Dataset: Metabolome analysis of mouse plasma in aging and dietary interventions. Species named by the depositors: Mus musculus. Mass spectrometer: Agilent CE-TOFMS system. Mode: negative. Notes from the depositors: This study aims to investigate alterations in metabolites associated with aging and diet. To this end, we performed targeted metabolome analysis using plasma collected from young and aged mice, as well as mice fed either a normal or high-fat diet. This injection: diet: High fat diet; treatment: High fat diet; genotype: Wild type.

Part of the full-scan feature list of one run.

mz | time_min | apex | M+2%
682.021 | 16.43 | 1.6e3 | -
61.669 | 16.43 | 1.6e3 | -
62.103 | 16.43 | 1.4e3 | -
61.108 | 16.44 | 2.8e3 | -
120.837 | 16.44 | 2.6e3 | -
60.206 | 16.45 | 6.5e3 | -
60.247 | 16.45 | 5.7e3 | -
58.909 | 16.45 | 3.9e3 | -
394.977 | 16.45 | 1.4e3 | -
118.590 | 16.46 | 1.7e3 | -
58.674 | 16.47 | 4.1e3 | -
60.636 | 16.47 | 3.4e3 | -
193.100 | 16.48 | 1.0e4 | -
118.173 | 16.48 | 2.1e3 | -
120.173 | 16.49 | 7.3e3 | -
58.472 | 16.49 | 1.8e3 | -
120.408 | 16.51 | 4.4e3 | -
118.964 | 16.51 | 1.7e3 | -
61.436 | 16.52 | 1.9e3 | -
92.146 | 16.55 | 1.1e4 | -
146.044 | 16.55 | 4.0e3 | -
61.755 | 16.55 | 1.4e3 | -
58.971 | 16.56 | 4.6e3 | -
194.989 | 16.56 | 2.7e3 | -
118.438 | 16.56 | 2.0e3 | -
118.406 | 16.56 | 1.9e3 | -
123.990 | 16.56 | 1.8e3 | -
89.024 | 16.56 | 1.8e3 | -
59.841 | 16.57 | 9.3e3 | -
118.362 | 16.57 | 1.8e3 | -
150.048 | 16.59 | 1.6e3 | -
65.998 | 16.61 | 1.5e3 | -
58.909 | 16.62 | 4.1e3 | -
106.025 | 16.62 | 1.7e3 | -
77.022 | 16.62 | 1.4e3 | -
58.967 | 16.63 | 4.3e3 | -
61.345 | 16.63 | 1.9e3 | -
152.064 | 16.63 | 1.4e3 | -
294.982 | 16.64 | 2.3e3 | -
118.634 | 16.64 | 1.7e3 | -
61.655 | 16.64 | 1.6e3 | -
194.988 | 16.65 | 2.6e3 | -
120.881 | 16.65 | 2.6e3 | -
94.016 | 16.66 | 4.5e3 | -
120.638 | 16.66 | 3.4e3 | -
60.129 | 16.67 | 8.6e3 | -
60.328 | 16.67 | 5.5e3 | -
118.521 | 16.67 | 1.8e3 | -
59.783 | 16.68 | 1.0e4 | -
92.336 | 16.71 | 2.9e3 | -
60.184 | 16.72 | 6.8e3 | -
59.950 | 16.74 | 7.5e3 | -
60.917 | 16.74 | 2.5e3 | -
123.993 | 16.74 | 1.8e3 | -
121.829 | 16.74 | 1.4e3 | -
58.816 | 16.76 | 4.3e3 | -
61.126 | 16.76 | 2.7e3 | -
92.132 | 16.77 | 1.1e4 | -
60.112 | 16.77 | 8.7e3 | -
92.162 | 16.77 | 6.0e3 | -
92.268 | 16.77 | 3.8e3 | -
61.163 | 16.77 | 2.5e3 | -
61.153 | 16.78 | 2.5e3 | -
61.614 | 16.78 | 1.6e3 | -
92.246 | 16.80 | 4.0e3 | -
122.042 | 16.80 | 2.7e3 | -
118.812 | 16.80 | 1.7e3 | -
118.907 | 16.80 | 1.7e3 | -
61.245 | 16.81 | 2.3e3 | -
62.032 | 16.81 | 2.2e3 | -
58.967 | 16.83 | 4.4e3 | -
118.603 | 16.83 | 1.7e3 | -
194.984 | 16.84 | 2.9e3 | -
59.778 | 16.85 | 1.1e4 | -
60.274 | 16.85 | 5.4e3 | -
120.958 | 16.85 | 2.3e3 | -
58.660 | 16.86 | 4.1e3 | -
92.314 | 16.86 | 3.4e3 | -
120.805 | 16.86 | 2.7e3 | -
118.356 | 16.86 | 2.0e3 | -
77.023 | 16.86 | 1.8e3 | -
118.958 | 16.86 | 1.7e3 | -
91.036 | 16.86 | 1.7e3 | -
60.405 | 16.87 | 4.4e3 | -
118.704 | 16.88 | 1.7e3 | -
89.024 | 16.88 | 1.4e3 | -
60.636 | 16.90 | 3.6e3 | -
106.025 | 16.90 | 1.7e3 | -
61.765 | 16.90 | 1.5e3 | -
60.148 | 16.91 | 7.1e3 | -
92.291 | 16.91 | 3.4e3 | -
60.659 | 16.91 | 3.3e3 | -
121.445 | 16.91 | 1.7e3 | -
122.975 | 16.92 | 2.6e3 | -
256.049 | 16.92 | 2.2e3 | -
61.536 | 16.92 | 1.7e3 | -
60.112 | 16.93 | 8.7e3 | -
60.355 | 16.93 | 4.7e3 | -
144.995 | 16.93 | 2.3e3 | -
118.628 | 16.93 | 1.7e3 | -
60.518 | 16.94 | 3.8e3 | -
194.989 | 16.94 | 2.8e3 | -
196.046 | 16.95 | 2.0e3 | -
118.527 | 16.95 | 1.8e3 | -
92.660 | 16.95 | 1.4e3 | -
61.427 | 16.96 | 1.9e3 | -
61.500 | 16.96 | 1.7e3 | -
60.206 | 16.97 | 6.2e3 | -
92.413 | 16.97 | 2.4e3 | -
122.976 | 16.98 | 2.9e3 | -
61.276 | 16.98 | 2.1e3 | -
155.004 | 16.98 | 1.9e3 | -
121.778 | 16.98 | 1.4e3 | -
92.335 | 17.00 | 3.1e3 | -
60.863 | 17.02 | 2.6e3 | -
94.018 | 17.03 | 3.9e3 | -
61.135 | 17.03 | 2.5e3 | -
121.227 | 17.03 | 2.4e3 | -
92.515 | 17.03 | 1.9e3 | -
89.028 | 17.03 | 1.4e3 | -
144.991 | 17.04 | 2.2e3 | -
118.236 | 17.05 | 1.9e3 | -
61.336 | 17.05 | 1.8e3 | -
123.990 | 17.05 | 1.5e3 | -
682.021 | 17.05 | 1.4e3 | -
59.842 | 17.06 | 8.8e3 | -
61.801 | 17.06 | 1.4e3 | -
118.495 | 17.07 | 1.9e3 | -
120.536 | 17.08 | 3.7e3 | -
144.995 | 17.08 | 2.4e3 | -
118.933 | 17.08 | 1.7e3 | -
94.015 | 17.10 | 4.4e3 | -
77.022 | 17.10 | 1.5e3 | -
59.918 | 17.11 | 7.7e3 | -
60.188 | 17.11 | 6.4e3 | -
120.243 | 17.11 | 5.6e3 | -
120.421 | 17.12 | 4.3e3 | -
58.731 | 17.13 | 4.3e3 | -
61.162 | 17.14 | 2.3e3 | -
92.637 | 17.14 | 1.5e3 | -
60.121 | 17.15 | 8.8e3 | -
120.555 | 17.15 | 3.6e3 | -
92.340 | 17.15 | 3.3e3 | -
61.090 | 17.15 | 3.0e3 | -
61.117 | 17.15 | 2.6e3 | -
65.998 | 17.15 | 1.5e3 | -
60.374 | 17.16 | 4.6e3 | -
106.021 | 17.16 | 1.8e3 | -
59.950 | 17.17 | 7.5e3 | -
118.578 | 17.17 | 1.7e3 | -
247.064 | 17.17 | 1.4e3 | -
232.070 | 17.18 | 9.0e3 | -
118.097 | 17.18 | 1.9e3 | -
118.927 | 17.21 | 1.6e3 | -
344.977 | 17.21 | 1.5e3 | -
233.064 | 17.22 | 4.9e3 | -
58.891 | 17.22 | 4.1e3 | -
61.094 | 17.22 | 2.9e3 | -
121.560 | 17.22 | 1.7e3 | -
666.025 | 17.22 | 1.7e3 | -
119.994 | 17.23 | 5.9e3 | -
61.655 | 17.23 | 1.6e3 | -
58.722 | 17.24 | 4.0e3 | -
91.035 | 17.24 | 2.0e3 | -
94.991 | 17.25 | 2.0e3 | -
60.121 | 17.26 | 8.6e3 | -
60.464 | 17.26 | 4.1e3 | -
61.499 | 17.26 | 1.8e3 | -
92.196 | 17.27 | 4.5e3 | -
60.903 | 17.27 | 2.7e3 | -
89.024 | 17.27 | 1.6e3 | -
121.701 | 17.27 | 1.6e3 | -
61.381 | 17.29 | 1.8e3 | -
121.496 | 17.30 | 1.7e3 | -
118.806 | 17.30 | 1.6e3 | -
94.018 | 17.31 | 4.2e3 | -
120.843 | 17.31 | 2.6e3 | -
77.023 | 17.31 | 1.7e3 | -
118.299 | 17.32 | 1.9e3 | -
144.995 | 17.33 | 2.4e3 | -
121.669 | 17.33 | 1.4e3 | -
60.292 | 17.34 | 5.5e3 | -
120.332 | 17.34 | 4.9e3 | -
60.166 | 17.35 | 6.6e3 | -
118.628 | 17.35 | 1.8e3 | -
72.993 | 17.35 | 1.5e3 | -
123.991 | 17.35 | 1.4e3 | -
61.865 | 17.36 | 1.4e3 | -
120.242 | 17.37 | 5.5e3 | -
94.015 | 17.37 | 4.4e3 | -
92.229 | 17.37 | 4.1e3 | -
58.767 | 17.37 | 4.0e3 | -
120.997 | 17.37 | 2.4e3 | -
118.236 | 17.37 | 2.1e3 | -
118.110 | 17.37 | 1.9e3 | -
118.135 | 17.39 | 1.9e3 | -
58.489 | 17.39 | 1.7e3 | -
150.048 | 17.39 | 1.6e3 | -
66.001 | 17.39 | 1.4e3 | -
121.843 | 17.40 | 1.4e3 | -
121.727 | 17.41 | 1.4e3 | -
60.627 | 17.42 | 3.3e3 | -
58.874 | 17.44 | 4.0e3 | -
120.580 | 17.44 | 3.9e3 | -
60.546 | 17.44 | 3.7e3 | -
58.633 | 17.44 | 3.6e3 | -
152.059 | 17.44 | 1.7e3 | -
120.172 | 17.45 | 7.3e3 | -
58.722 | 17.45 | 4.0e3 | -
120.651 | 17.45 | 3.2e3 | -
61.911 | 17.45 | 1.4e3 | -
60.202 | 17.46 | 5.9e3 | -
118.160 | 17.46 | 1.9e3 | -
123.993 | 17.46 | 1.7e3 | -
92.190 | 17.47 | 4.9e3 | -
92.380 | 17.47 | 2.9e3 | -
60.636 | 17.49 | 3.3e3 | -
61.090 | 17.49 | 3.1e3 | -
62.032 | 17.49 | 2.5e3 | -
89.027 | 17.49 | 1.5e3 | -
58.695 | 17.50 | 4.0e3 | -
118.673 | 17.50 | 1.7e3 | -
92.314 | 17.51 | 3.2e3 | -
134.043 | 17.51 | 2.7e3 | -
106.021 | 17.52 | 2.1e3 | -
60.718 | 17.53 | 3.2e3 | -
60.963 | 17.53 | 2.5e3 | -
124.040 | 17.53 | 1.8e3 | -
682.022 | 17.53 | 1.6e3 | -
92.604 | 17.53 | 1.6e3 | -
121.233 | 17.54 | 2.2e3 | -
60.283 | 17.56 | 5.8e3 | -
58.811 | 17.56 | 4.3e3 | -
61.413 | 17.56 | 2.0e3 | -
119.745 | 17.57 | 1.0e4 | -
118.933 | 17.57 | 1.9e3 | -
121.586 | 17.57 | 1.6e3 | -
60.677 | 17.59 | 3.2e3 | -
121.176 | 17.60 | 2.2e3 | -
61.609 | 17.60 | 1.6e3 | -
58.971 | 17.61 | 4.5e3 | -
118.476 | 17.62 | 1.9e3 | -
120.894 | 17.63 | 2.5e3 | -
121.464 | 17.63 | 1.8e3 | -
121.599 | 17.64 | 1.7e3 | -
121.894 | 17.64 | 1.4e3 | -
60.536 | 17.65 | 3.9e3 | -
124.040 | 17.65 | 1.6e3 | -
60.229 | 17.66 | 6.2e3 | -
124.035 | 17.66 | 1.7e3 | -
89.024 | 17.66 | 1.7e3 | -
61.701 | 17.66 | 1.5e3 | -
61.090 | 17.67 | 3.1e3 | -
60.745 | 17.67 | 2.8e3 | -
61.482 | 17.67 | 1.6e3 | -
61.167 | 17.69 | 2.4e3 | -
61.354 | 17.69 | 1.9e3 | -
62.085 | 17.69 | 1.4e3 | -
60.428 | 17.70 | 4.4e3 | -
58.972 | 17.71 | 4.2e3 | -
121.239 | 17.71 | 2.1e3 | -
60.116 | 17.72 | 8.5e3 | -
118.438 | 17.72 | 2.0e3 | -
118.097 | 17.72 | 1.8e3 | -
92.133 | 17.74 | 1.0e4 | -
61.199 | 17.74 | 2.3e3 | -
121.278 | 17.75 | 2.1e3 | -
150.048 | 17.75 | 1.5e3 | -
62.103 | 17.78 | 1.4e3 | -
118.983 | 17.79 | 1.6e3 | -
121.830 | 17.79 | 1.4e3 | -
118.768 | 17.80 | 1.7e3 | -
118.958 | 17.80 | 1.6e3 | -
91.037 | 17.80 | 1.6e3 | -
60.922 | 17.81 | 2.5e3 | -
61.490 | 17.81 | 1.7e3 | -
60.184 | 17.82 | 6.9e3 | -
60.301 | 17.82 | 5.4e3 | -
118.122 | 17.82 | 2.1e3 | -
106.025 | 17.82 | 1.7e3 | -
121.592 | 17.82 | 1.7e3 | -
60.121 | 17.83 | 8.7e3 | -
61.090 | 17.83 | 3.0e3 | -
120.173 | 17.84 | 7.1e3 | -
118.078 | 17.84 | 1.9e3 | -
121.791 | 17.84 | 1.5e3 | -
61.724 | 17.84 | 1.5e3 | -
92.520 | 17.85 | 2.1e3 | -
121.708 | 17.85 | 1.7e3 | -
89.024 | 17.86 | 1.5e3 | -
77.996 | 17.88 | 4.4e3 | -
121.598 | 17.88 | 1.6e3 | -
121.669 | 17.88 | 1.5e3 | -
61.427 | 17.89 | 1.8e3 | -
59.805 | 17.90 | 9.6e3 | -
121.143 | 17.90 | 2.6e3 | -
144.996 | 17.90 | 2.3e3 | -
60.238 | 17.92 | 6.1e3 | -
122.042 | 17.92 | 2.5e3 | -
59.931 | 17.93 | 7.7e3 | -
59.959 | 17.93 | 7.1e3 | -
60.668 | 17.93 | 3.2e3 | -
61.117 | 17.93 | 2.7e3 | -
106.021 | 17.93 | 2.0e3 | -
61.700 | 17.93 | 1.5e3 | -
61.883 | 17.94 | 1.4e3 | -
60.148 | 17.95 | 7.3e3 | -
92.223 | 17.96 | 4.2e3 | -
92.508 | 17.96 | 1.9e3 | -
121.413 | 17.96 | 1.9e3 | -
118.869 | 17.96 | 1.6e3 | -
92.133 | 17.98 | 1.1e4 | -
60.265 | 17.98 | 5.5e3 | -
60.817 | 17.99 | 2.8e3 | -
89.028 | 17.99 | 1.6e3 | -
121.714 | 18.00 | 1.4e3 | -
118.148 | 18.01 | 2.0e3 | -
77.024 | 18.02 | 1.5e3 | -
61.126 | 18.03 | 2.8e3 | -
61.500 | 18.03 | 1.7e3 | -
92.336 | 18.04 | 3.1e3 | -
121.252 | 18.04 | 2.2e3 | -
62.024 | 18.05 | 2.5e3 | -
58.664 | 18.06 | 4.1e3 | -
60.541 | 18.06 | 3.8e3 | -
92.146 | 18.08 | 1.1e4 | -
92.191 | 18.08 | 4.9e3 | -
294.982 | 18.08 | 2.1e3 | -
118.071 | 18.08 | 1.9e3 | -
118.047 | 18.08 | 1.8e3 | -
61.796 | 18.08 | 1.5e3 | -
120.875 | 18.10 | 2.6e3 | -
123.989 | 18.10 | 1.9e3 | -
62.066 | 18.10 | 1.4e3 | -
60.184 | 18.11 | 6.8e3 | -
89.024 | 18.11 | 1.6e3 | -
121.637 | 18.12 | 1.5e3 | -
60.631 | 18.14 | 3.3e3 | -
121.361 | 18.15 | 1.9e3 | -
157.125 | 18.15 | 1.4e3 | -
124.040 | 18.16 | 1.7e3 | -
59.900 | 18.18 | 8.1e3 | -
120.190 | 18.18 | 6.9e3 | -
61.664 | 18.18 | 1.5e3 | -
120.242 | 18.19 | 5.7e3 | -
61.244 | 18.19 | 2.2e3 | -
121.143 | 18.20 | 2.6e3 | -
60.166 | 18.21 | 6.9e3 | -
58.967 | 18.21 | 4.4e3 | -
120.741 | 18.21 | 2.8e3 | -
91.039 | 18.21 | 2.8e3 | -
61.254 | 18.21 | 2.2e3 | -
77.023 | 18.21 | 2.1e3 | -
118.451 | 18.21 | 1.9e3 | -
60.387 | 18.22 | 4.9e3 | -
121.714 | 18.22 | 1.5e3 | -
61.381 | 18.23 | 1.8e3 | -
118.628 | 18.23 | 1.6e3 | -
62.067 | 18.23 | 1.4e3 | -
121.432 | 18.24 | 2.0e3 | -
194.989 | 18.25 | 2.7e3 | -
144.991 | 18.25 | 2.5e3 | -
118.755 | 18.25 | 1.5e3 | -
61.263 | 18.27 | 2.2e3 | -
61.490 | 18.27 | 1.8e3 | -
124.035 | 18.27 | 1.6e3 | -
92.146 | 18.28 | 1.0e4 | -
120.632 | 18.28 | 3.4e3 | -
61.140 | 18.28 | 2.5e3 | -
118.958 | 18.28 | 1.6e3 | -
60.310 | 18.29 | 5.2e3 | -
92.191 | 18.29 | 4.5e3 | -
94.991 | 18.29 | 1.9e3 | -
60.854 | 18.30 | 2.6e3 | -
121.342 | 18.30 | 2.0e3 | -
106.021 | 18.31 | 1.8e3 | -
60.265 | 18.32 | 5.5e3 | -
62.031 | 18.32 | 2.3e3 | -
120.173 | 18.33 | 7.2e3 | -
150.048 | 18.33 | 1.6e3 | -
89.028 | 18.33 | 1.5e3 | -
120.818 | 18.35 | 3.0e3 | -
60.184 | 18.37 | 6.8e3 | -
61.094 | 18.37 | 3.2e3 | -
92.336 | 18.37 | 2.9e3 | -
124.040 | 18.37 | 1.7e3 | -
61.577 | 18.37 | 1.6e3 | -
61.742 | 18.37 | 1.4e3 | -
60.754 | 18.38 | 3.0e3 | -
92.397 | 18.38 | 2.5e3 | -
60.690 | 18.39 | 3.2e3 | -
61.637 | 18.40 | 1.6e3 | -
118.933 | 18.42 | 1.8e3 | -
60.899 | 18.43 | 2.7e3 | -
60.211 | 18.44 | 6.3e3 | -
60.708 | 18.44 | 3.2e3 | -
61.190 | 18.44 | 2.4e3 | -
121.496 | 18.44 | 1.7e3 | -
61.618 | 18.44 | 1.7e3 | -
58.651 | 18.45 | 4.0e3 | -
